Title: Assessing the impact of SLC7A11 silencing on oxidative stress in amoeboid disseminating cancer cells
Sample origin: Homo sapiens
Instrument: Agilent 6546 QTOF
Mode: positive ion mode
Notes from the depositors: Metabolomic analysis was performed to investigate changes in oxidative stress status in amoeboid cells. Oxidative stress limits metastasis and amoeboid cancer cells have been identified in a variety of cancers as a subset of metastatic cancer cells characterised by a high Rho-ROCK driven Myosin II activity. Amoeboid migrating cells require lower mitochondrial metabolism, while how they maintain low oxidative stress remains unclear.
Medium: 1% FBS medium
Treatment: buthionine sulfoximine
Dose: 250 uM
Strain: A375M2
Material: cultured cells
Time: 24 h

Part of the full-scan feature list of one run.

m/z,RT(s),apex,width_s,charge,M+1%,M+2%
155.046,1165,7.8e3,5,-,-,-
105.033,1165,7.1e3,6,-,-,-
528.407,1167,1.2e4,18,-,-,-
211.168,1167,5.9e3,9,-,-,-
219.173,1168,2.2e4,7,1,20,-
489.337,1169,8.5e3,18,1,26,-
291.192,1169,8.3e3,6,-,-,-
484.382,1170,1.5e4,16,1,30,-
388.382,1171,4.0e4,19,1,16,-
389.395,1171,7.7e3,9,-,-,-
564.334,1172,3.4e4,12,1,29,9
359.198,1172,1.9e4,5,-,-,-
440.355,1172,1.3e4,11,1,33,-
968.666,1172,7.9e3,5,1,92,-
716.547,1172,6.4e3,29,1,48,-
445.311,1173,1.3e4,15,1,32,-
704.511,1173,7.3e3,8,1,43,-
493.349,1173,6.6e3,5,2,69,-
405.417,1173,6.4e3,6,-,-,-
419.202,1173,6.3e3,9,-,-,-
584.483,1174,2.8e4,6,1,43,-
401.285,1174,1.6e4,16,1,26,-
627.337,1174,1.5e4,5,1,36,-
649.318,1174,1.1e4,6,1,36,-
189.126,1174,8.9e3,7,-,-,-
389.381,1174,8.8e3,21,-,-,-
249.183,1175,3.3e4,6,1,18,-
493.238,1175,1.3e4,7,1,29,-
929.595,1175,9.4e3,6,1,52,-
396.329,1175,8.5e3,13,-,-,-
567.274,1176,1.7e4,6,1,33,-
924.641,1176,1.7e4,6,-,-,-
562.318,1176,1.2e4,6,1,37,-
471.337,1176,8.0e3,6,2,38,-
396.331,1176,7.0e3,9,-,-,-
270.241,1177,1.8e4,5,-,-,-
330.262,1177,1.6e4,5,1,23,-
660.485,1177,9.8e3,7,1,39,-
672.521,1177,9.7e3,18,-,-,-
335.277,1177,9.2e3,11,-,-,-
1054.796,1177,6.9e3,67,-,-,-
880.615,1179,2.5e4,6,1,59,-
465.243,1179,2.5e4,5,1,32,-
449.324,1179,7.1e3,6,-,-,-
451.802,1179,6.9e3,5,2,52,-
885.572,1180,2.5e4,6,1,49,17
556.272,1180,2.4e4,5,1,35,-
235.131,1180,1.8e4,11,1,18,-
357.259,1180,1.8e4,15,1,23,-
577.201,1180,6.9e3,4,-,-,-
901.544,1180,5.8e3,5,-,-,-
179.105,1181,4.2e4,7,1,19,-
315.134,1181,4.1e4,7,1,22,11
175.110,1181,2.4e4,7,-,-,-
235.132,1181,2.3e4,12,1,14,-
575.331,1181,1.6e4,6,1,36,18
322.235,1181,1.2e4,8,-,-,-
616.459,1181,1.1e4,8,1,39,-
105.069,1181,1.1e4,7,-,-,-
219.137,1181,8.9e3,7,-,-,-
117.069,1181,7.9e3,7,-,-,-
115.053,1181,7.0e3,6,-,-,-
460.411,1181,6.9e3,5,-,-,-
164.082,1181,5.8e3,4,-,-,-
483.412,1182,2.3e4,5,1,34,-
165.054,1182,1.5e4,6,-,-,-
133.100,1182,1.2e4,7,-,-,-
768.548,1182,9.0e3,29,-,-,-
505.395,1182,7.8e3,4,-,-,-
137.059,1182,6.9e3,7,-,-,-
121.064,1182,6.1e3,5,-,-,-
259.167,1182,6.0e3,9,-,-,-
419.434,1182,5.8e3,7,-,-,-
340.392,1183,3.9e4,6,1,37,-
313.233,1183,1.5e4,17,-,-,-
435.196,1183,1.3e4,5,-,-,-
857.518,1183,8.0e3,7,1,59,-
607.239,1184,1.8e4,5,-,-,-
577.388,1184,1.1e4,7,-,-,-
840.562,1184,7.6e3,4,-,-,-
572.433,1185,1.4e4,7,1,41,-
813.493,1186,9.9e3,6,1,52,-
381.144,1186,7.9e3,6,-,-,-
794.595,1186,6.9e3,23,-,-,-
528.408,1187,1.5e4,7,-,-,-
499.222,1187,1.2e4,5,1,49,-
147.079,1187,6.0e3,7,-,-,-
796.536,1188,1.0e4,6,-,-,-
801.493,1188,7.0e3,5,-,-,-
484.382,1190,1.5e4,7,1,30,-
769.467,1190,1.5e4,6,1,42,23
752.511,1190,1.3e4,5,-,-,-
744.548,1190,7.1e3,24,-,-,-
479.259,1191,2.1e4,6,1,35,-
437.191,1191,1.6e4,5,-,-,-
757.466,1191,9.7e3,5,1,43,-
327.214,1191,7.2e3,5,-,-,-
530.420,1192,9.6e3,5,-,-,-
458.283,1192,6.0e3,4,-,-,-
505.180,1193,3.4e4,5,1,26,-
225.111,1193,2.7e4,5,1,16,-
467.225,1193,2.3e4,5,1,35,-
725.441,1193,2.3e4,5,1,54,-
708.485,1193,1.6e4,5,-,-,-
512.283,1193,1.5e4,5,-,-,-
1019.605,1193,1.4e4,5,1,61,-
440.356,1193,1.1e4,7,-,-,-
526.273,1193,9.0e3,4,-,-,-
565.296,1193,7.1e3,5,-,-,-
687.485,1194,7.1e3,5,1,45,-
293.173,1196,3.1e4,5,-,-,-
